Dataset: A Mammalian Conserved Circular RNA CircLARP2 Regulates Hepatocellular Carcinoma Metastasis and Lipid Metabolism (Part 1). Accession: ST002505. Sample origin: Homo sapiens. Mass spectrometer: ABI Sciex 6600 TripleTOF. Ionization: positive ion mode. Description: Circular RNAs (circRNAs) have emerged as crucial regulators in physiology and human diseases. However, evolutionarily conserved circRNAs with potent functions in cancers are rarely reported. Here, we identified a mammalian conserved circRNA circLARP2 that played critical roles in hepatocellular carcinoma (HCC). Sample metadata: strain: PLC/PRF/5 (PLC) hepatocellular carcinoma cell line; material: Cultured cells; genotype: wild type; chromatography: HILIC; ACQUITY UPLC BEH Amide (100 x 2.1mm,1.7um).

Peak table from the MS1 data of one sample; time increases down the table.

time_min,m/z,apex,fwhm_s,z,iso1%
17.82,372.361,1.6e7,7,-,-
17.82,1302.206,1.6e7,4,1,92
17.82,313.288,1.3e7,7,-,-
17.82,651.606,1.3e7,5,1,48
17.82,285.257,9.0e6,6,1,30
17.82,255.210,8.5e6,6,-,-
17.82,216.182,7.0e6,7,-,-
17.82,696.662,6.3e6,7,-,-
17.82,274.260,4.8e6,6,-,-
17.82,231.210,4.7e6,6,-,-
17.82,202.167,4.5e6,6,-,-
17.82,663.606,4.3e6,4,-,-
17.82,951.775,4.3e6,3,-,-
17.82,615.533,3.4e6,11,-,-
17.82,367.335,2.5e6,12,-,-
17.82,262.261,2.3e6,6,-,-
17.84,247.241,2.2e7,6,1,22
17.84,974.906,7.2e6,12,1,79
17.84,207.210,5.8e6,6,-,-
17.84,271.242,5.7e6,6,-,-
17.84,246.229,4.3e6,6,-,-
17.84,249.257,2.8e6,4,-,-
17.85,229.195,2.8e7,5,1,15
17.85,848.805,2.4e7,7,1,52
17.85,273.257,2.2e7,6,-,-
17.85,201.163,2.1e7,6,-,-
17.85,694.648,2.1e7,7,1,56
17.85,575.539,1.6e7,6,1,45
17.85,261.257,1.6e7,6,-,-
17.85,245.226,1.1e7,5,-,-
17.85,299.273,9.8e6,6,1,22
17.85,205.195,8.8e6,5,-,-
17.85,1022.959,8.0e6,6,-,-
17.85,221.226,7.4e6,5,-,-
17.85,625.518,7.1e6,6,-,-
17.85,327.304,6.6e6,6,-,-
17.85,314.292,5.6e6,6,-,-
17.85,737.694,5.4e6,7,-,-
17.85,235.241,5.3e6,7,-,-
17.85,738.698,4.8e6,6,-,-
17.85,234.229,3.8e6,6,-,-
17.85,1014.940,3.6e6,10,1,71
17.86,642.617,1.4e7,5,1,50
17.86,1267.200,1.2e7,4,1,120
17.86,1345.247,1.1e7,7,1,96
17.86,921.823,6.7e6,5,1,76
17.86,1276.191,6.0e6,7,1,107
17.86,599.501,3.2e6,5,-,-
17.86,665.586,2.7e6,11,-,-
17.88,938.851,2.1e7,11,1,75
17.88,523.507,1.7e7,5,1,47
17.88,341.304,3.9e6,5,-,-
17.89,657.580,2.4e7,6,1,44
17.89,822.789,2.0e7,6,1,56
17.89,935.871,8.8e6,7,-,-
17.89,634.580,8.2e6,7,-,-
17.89,796.773,6.5e6,4,1,62
17.89,895.809,5.9e6,8,-,-
17.89,632.631,3.0e6,4,-,-
17.90,720.664,1.0e7,5,1,54
17.90,925.760,5.1e6,10,-,-
17.90,640.573,4.8e6,5,-,-
17.91,857.755,8.7e6,5,-,-
17.91,988.924,8.4e6,8,1,77
17.91,639.570,6.9e6,8,-,-
17.91,896.812,6.1e6,8,-,-
17.91,926.764,5.4e6,8,-,-
17.91,699.603,5.2e6,3,1,55
17.91,899.744,4.5e6,7,1,59
17.91,951.775,3.1e6,3,-,-
17.91,683.596,3.1e6,4,-,-
17.91,831.780,2.8e6,7,-,-
17.92,240.268,1.4e7,4,1,21
17.92,936.800,1.1e7,9,-,-
17.92,961.818,6.5e6,6,-,-
17.92,266.284,5.1e6,4,-,-
17.92,1032.893,4.2e6,4,1,68
17.92,963.912,4.2e6,6,-,-
17.92,601.554,2.9e6,5,-,-
17.92,949.895,2.4e6,3,-,-
17.93,839.745,2.3e7,4,1,46
17.93,865.761,2.2e7,4,1,57
17.93,808.774,1.9e7,4,1,47
17.93,629.549,1.8e7,9,1,50
17.93,751.634,1.3e7,4,1,74
17.93,891.776,7.0e6,3,-,-
17.93,1307.232,6.9e6,4,1,79
17.93,1333.247,5.1e6,7,1,93
17.93,301.288,4.7e6,4,-,-
17.93,813.728,3.8e6,3,1,60
17.93,926.851,3.7e6,10,1,58
17.93,725.618,3.4e6,3,-,-
17.93,987.834,3.3e6,3,-,-
17.94,383.366,2.7e7,5,1,31
17.94,1008.893,1.5e7,7,1,60
17.94,943.806,3.0e6,3,-,-
17.94,917.791,2.2e6,4,-,-
17.95,645.580,2.7e7,5,1,48
17.95,866.814,2.0e7,7,1,63
17.95,972.889,1.9e7,5,1,56
17.95,923.801,1.7e7,5,1,68
17.95,893.790,1.4e7,8,1,58
17.95,1034.908,1.2e7,7,1,79
17.95,964.867,1.0e7,9,1,62
17.95,949.817,9.4e6,6,1,86
17.95,897.784,8.6e6,7,-,-
17.95,760.583,8.1e6,37,1,62
17.95,565.518,8.0e6,14,-,-
17.95,777.651,8.0e6,4,1,53
17.95,1061.929,5.7e6,3,1,47
17.95,1060.926,5.1e6,6,-,-
17.95,687.602,4.5e6,7,1,65
17.95,1006.878,3.3e6,4,-,-
17.95,602.521,3.3e6,13,-,-
17.95,1034.968,2.6e6,4,-,-
17.96,772.695,2.5e7,5,1,60
17.96,591.533,2.1e7,14,1,44
17.96,617.549,1.8e7,8,1,48
17.96,593.549,1.6e7,7,1,45
17.96,916.869,1.4e7,9,1,71
17.96,871.810,1.3e7,7,1,60
17.96,932.901,5.8e6,3,1,87
17.96,1348.266,4.9e6,6,-,-
17.96,671.597,2.9e6,4,-,-
17.96,1335.257,2.5e6,7,-,-
17.96,952.868,2.2e6,9,-,-
17.96,1033.964,2.2e6,5,-,-
17.96,899.793,1.8e6,5,-,-
17.97,883.749,7.0e6,5,-,-
17.97,1707.605,4.1e6,4,1,124
17.97,936.838,3.7e6,5,-,-
17.97,307.299,2.6e6,4,-,-
17.97,1712.570,2.4e6,4,1,166
17.97,652.537,2.0e6,6,-,-
17.98,970.877,2.2e7,6,1,75
17.98,1681.591,1.1e7,4,1,98
17.98,906.884,7.7e6,5,1,77
17.98,682.649,6.9e6,7,1,60
17.98,946.917,5.6e6,6,1,78
17.98,962.853,4.4e6,5,1,85
17.98,998.905,3.1e6,9,-,-
17.98,885.754,2.3e6,5,-,-
17.98,628.537,2.2e6,7,-,-
17.98,705.580,1.8e6,4,-,-
18.00,798.710,2.4e7,5,1,58
18.00,793.762,2.2e7,4,1,58
18.00,535.507,1.5e7,6,-,-
18.00,617.585,1.3e7,8,1,53
18.00,1655.577,1.1e7,4,1,107
18.00,857.733,9.7e6,5,1,62
18.00,920.900,8.0e6,5,1,86
18.00,655.565,6.6e6,8,1,46
18.00,1686.548,5.3e6,6,1,109
18.00,898.787,4.8e6,7,-,-
18.00,803.666,4.0e6,6,-,-
18.00,1629.559,3.9e6,4,1,152
18.00,566.521,3.0e6,14,-,-
18.00,990.883,2.3e6,5,-,-
18.00,895.886,2.2e6,4,-,-
18.01,615.570,1.6e7,7,1,47
18.01,1660.531,6.9e6,4,1,101
18.01,509.492,5.2e6,5,-,-
18.01,804.670,4.3e6,5,-,-
18.01,880.866,2.9e6,4,-,-
18.01,811.836,2.7e6,4,-,-
18.01,217.908,2.0e6,5,-,-
18.02,621.558,4.2e6,4,1,56
18.02,1634.518,3.6e6,3,1,99
18.02,524.474,2.1e6,11,-,-
18.03,695.574,2.1e7,4,1,60
18.03,994.856,1.8e7,5,1,75
18.03,679.564,5.2e6,5,1,52
18.03,900.837,4.8e6,10,-,-
18.03,996.897,2.7e6,4,-,-
18.03,894.881,2.6e6,4,-,-
18.04,874.821,1.2e7,6,1,57
18.04,643.565,4.8e6,9,1,45
18.04,681.580,4.1e6,9,1,52
18.04,968.841,3.1e6,8,1,87
18.04,654.553,2.6e6,6,-,-
18.05,641.585,5.2e6,7,1,57
18.05,997.894,2.8e6,7,-,-
18.06,897.825,4.2e6,5,-,-
18.07,256.263,2.1e6,184,-,-
18.08,603.569,2.6e7,6,1,43
18.08,685.611,2.4e7,5,1,51
18.08,687.627,2.1e7,5,1,56
18.08,1012.922,1.9e7,6,1,63
18.08,1016.955,1.3e7,5,1,72
18.08,1002.939,9.5e6,5,1,78
18.08,1042.972,9.4e6,4,1,55
18.08,989.850,9.0e6,6,1,69
18.08,953.791,9.0e6,6,1,62
18.08,979.807,7.0e6,5,1,87
18.08,904.868,7.0e6,8,1,62
18.08,990.937,6.8e6,5,1,61
18.08,1028.956,6.2e6,5,1,82
18.08,881.792,6.0e6,8,1,70
18.08,923.840,3.4e6,6,1,84
18.08,279.231,2.1e6,193,-,-
18.09,855.776,1.3e7,7,1,52
18.09,940.868,1.3e7,12,1,73
18.09,966.885,9.8e6,7,1,80
18.09,859.809,5.7e6,6,-,-
18.09,976.923,5.7e6,5,1,51
18.09,927.776,5.0e6,5,1,71
18.09,949.854,3.2e6,4,-,-
18.09,668.604,2.8e6,8,-,-
18.09,341.304,2.2e6,16,-,-
18.09,964.919,1.8e6,3,-,-
18.11,885.786,9.3e6,5,1,60
18.11,667.601,3.4e6,5,-,-
18.11,874.783,2.8e6,10,-,-
18.11,419.315,1.8e6,183,-,-
18.11,521.455,1.7e6,9,-,-
18.12,824.805,1.2e7,7,1,65
18.12,902.857,1.1e7,6,1,51
18.12,833.794,7.7e6,6,-,-
18.12,274.273,4.7e6,193,-,-
18.12,829.760,3.8e6,6,1,62
18.12,523.508,2.6e6,5,-,-
18.12,1406.264,2.2e6,6,1,128
18.13,1010.909,2.0e7,7,1,66
18.13,996.872,6.6e6,7,-,-
18.13,563.502,4.5e6,8,-,-
18.13,549.523,4.3e6,5,1,46
18.13,632.631,3.7e6,6,-,-
18.13,1358.267,3.1e6,4,1,90
18.13,1348.268,2.6e6,7,-,-
18.13,807.779,2.3e6,6,1,66
18.13,301.288,2.3e6,5,-,-
18.13,835.798,2.1e6,4,-,-
18.13,1347.262,1.9e6,5,-,-
18.14,1380.249,8.4e6,6,1,121
18.14,547.471,2.5e6,10,-,-
18.14,269.210,2.5e6,8,-,-
18.15,727.635,1.6e7,6,1,50
18.15,893.792,1.1e7,6,1,62
18.15,697.592,7.5e6,6,1,47
18.15,919.806,2.9e6,10,1,93
18.15,391.283,2.1e6,183,-,-
18.15,929.871,1.7e6,9,-,-
18.16,1047.981,2.6e7,5,1,84
18.16,243.210,2.3e7,5,1,20
18.16,722.679,2.3e7,5,1,64
18.16,914.852,2.2e7,12,1,58
18.16,257.226,2.0e7,4,1,22
18.16,287.273,1.7e7,4,1,17
18.16,657.580,1.6e7,9,1,55
18.16,215.179,1.5e7,6,1,20
18.16,259.241,1.5e7,4,1,18
18.16,1401.312,1.3e7,4,1,101
18.16,247.241,1.1e7,5,1,16
18.16,970.856,1.0e7,4,1,74
18.16,229.195,9.8e6,5,-,-
18.16,1036.924,9.4e6,8,1,63
18.16,203.179,8.1e6,5,1,16
18.16,1062.940,7.7e6,5,1,79
18.16,217.195,6.6e6,5,-,-
18.16,219.210,5.9e6,6,-,-
18.16,313.288,5.8e6,5,1,27
18.16,997.876,5.4e6,7,-,-
18.16,679.637,4.7e6,4,1,39
18.16,245.226,4.6e6,6,-,-
18.16,1088.956,4.2e6,5,1,88
18.16,1332.252,4.1e6,4,1,117
18.16,327.304,3.9e6,4,-,-
18.16,1404.322,3.9e6,4,-,-
18.16,285.257,3.7e6,4,-,-
18.16,205.195,3.6e6,4,-,-
18.16,737.695,3.1e6,5,-,-
18.16,1073.997,3.1e6,3,1,95
18.16,240.268,3.0e6,8,-,-
18.16,221.226,2.3e6,4,-,-
18.16,875.786,2.1e6,22,-,-
18.16,786.599,1.9e6,32,-,-
18.16,564.505,1.9e6,11,-,-
18.16,381.351,1.8e6,9,-,-
18.16,1408.270,1.7e6,4,-,-
18.17,670.648,1.5e7,4,1,55
18.17,671.574,1.4e7,5,1,50
18.17,867.776,1.2e7,5,1,66
18.17,894.845,9.4e6,5,-,-
18.17,201.163,9.3e6,6,1,17
18.17,273.257,9.1e6,6,-,-
18.17,1354.233,8.8e6,4,1,94
18.17,261.257,5.9e6,5,-,-
18.17,268.299,5.6e6,5,1,18
18.17,255.210,4.4e6,3,-,-
18.17,1022.889,4.3e6,5,1,74
18.17,1427.324,4.0e6,4,-,-
18.17,589.518,4.0e6,10,1,49
18.17,299.273,3.8e6,5,-,-
18.17,1307.242,3.7e6,3,-,-
18.17,944.843,3.5e6,2,-,-
18.17,621.581,3.4e6,5,-,-
18.17,849.771,2.7e6,16,-,-
18.17,235.241,2.7e6,5,-,-
18.17,731.669,2.5e6,3,-,-
18.17,271.241,2.5e6,4,-,-
18.17,629.584,2.5e6,7,-,-
18.17,1021.966,2.2e6,3,-,-
18.18,1323.263,2.1e7,4,1,110
18.18,723.606,3.0e6,4,1,56
18.18,1027.942,1.9e6,4,-,-
18.19,753.650,1.5e7,4,1,70
18.19,673.612,1.3e7,5,1,57
18.19,1328.218,6.0e6,4,1,122
18.19,645.581,3.6e6,8,1,51
18.19,992.897,3.2e6,12,-,-
18.19,699.628,2.0e6,4,-,-
18.19,561.523,1.9e6,7,-,-
18.19,1026.937,1.7e6,7,-,-
18.20,873.825,2.2e7,5,1,75
18.20,998.910,1.8e7,6,1,70
18.20,774.710,1.7e7,4,1,56
18.20,951.833,1.3e7,5,1,70
18.20,647.597,1.1e7,5,1,53
18.20,977.849,9.2e6,5,1,66
18.20,779.666,8.4e6,5,1,67
18.20,921.821,7.8e6,5,1,77
18.20,925.817,6.1e6,4,1,53
18.20,619.564,5.7e6,7,-,-
18.20,383.366,4.3e6,5,1,30
18.20,990.885,3.9e6,4,-,-
18.20,645.614,3.8e6,7,-,-
18.20,733.611,3.2e6,5,-,-
18.20,664.456,2.8e6,14,-,-
18.20,1003.866,2.1e6,3,-,-
18.20,1024.921,2.0e6,5,1,82
18.20,852.794,1.9e6,11,-,-
18.20,967.807,1.9e6,5,-,-
18.21,800.726,1.6e7,4,1,55
18.21,805.682,6.6e6,4,-,-
18.21,806.685,5.7e6,3,-,-
18.21,911.780,4.7e6,4,1,62
18.22,944.899,9.9e6,5,1,60
18.22,643.601,9.2e6,5,1,59
18.22,899.841,5.5e6,5,1,72
18.22,928.868,2.5e6,14,-,-
18.23,821.793,1.4e7,5,1,47
18.23,885.765,1.1e7,5,1,56
18.23,948.930,7.0e6,4,1,58
18.23,934.918,5.9e6,4,1,79
18.23,1711.639,3.2e6,3,1,123
18.23,1716.595,2.9e6,4,1,152
18.23,1742.613,2.7e6,3,1,109
18.23,908.898,2.6e6,4,-,-
18.23,1690.579,2.4e6,3,-,-
18.23,1692.586,2.2e6,3,-,-
18.23,922.914,2.0e6,4,1,68
18.26,621.558,2.1e7,5,1,44
18.26,859.749,3.1e6,5,1,73
18.27,826.741,2.4e7,6,1,67
18.27,831.697,5.7e6,6,1,75
18.27,595.544,5.0e6,5,1,44
18.27,695.574,3.3e6,5,1,61
18.28,713.642,1.3e7,5,1,56
18.28,647.573,6.4e6,7,1,47
18.28,1071.002,6.0e6,6,1,89
18.28,1056.987,4.9e6,5,1,83
18.28,969.892,4.3e6,7,1,72
18.28,894.828,4.1e6,4,-,-
18.29,1040.954,9.9e6,7,1,70
18.29,715.661,9.4e6,6,1,45
18.29,1044.986,8.5e6,6,1,74
18.29,1007.838,7.2e6,7,1,67
18.29,1030.968,6.0e6,9,1,77
18.29,577.554,4.7e6,6,-,-
18.29,710.679,2.1e6,3,-,-
18.29,602.521,1.8e6,8,-,-
18.30,659.596,1.5e7,10,1,45
18.30,981.823,1.0e7,5,1,60
18.30,904.871,8.4e6,7,1,79
18.30,1017.884,7.2e6,7,1,72
18.30,899.782,2.4e6,8,-,-
18.30,699.605,1.9e6,6,-,-
18.32,1018.967,4.9e6,6,1,57
18.32,930.887,3.9e6,5,1,69
18.32,861.824,2.6e6,5,-,-
18.33,939.833,2.9e7,5,1,71
18.33,635.596,2.5e7,5,1,44
18.33,605.585,2.5e7,6,1,50
18.33,878.852,1.9e7,6,1,66
18.33,633.580,1.8e7,12,1,51
18.33,549.487,1.2e7,7,-,-
18.33,906.886,8.6e6,7,1,55
18.33,883.807,7.9e6,6,1,68
18.33,1024.903,7.1e6,5,1,58
18.33,913.817,6.4e6,5,1,78
18.33,955.807,4.9e6,5,1,67
18.33,631.600,4.8e6,6,1,54
18.33,608.568,4.0e6,8,-,-
18.33,932.901,2.7e6,5,-,-
18.33,973.876,2.2e6,4,-,-
18.33,1005.954,2.1e6,8,-,-
18.33,910.825,2.0e6,6,-,-
18.33,1033.847,1.9e6,4,-,-
18.34,579.570,1.8e7,7,1,41
18.34,1038.940,7.7e6,9,1,91
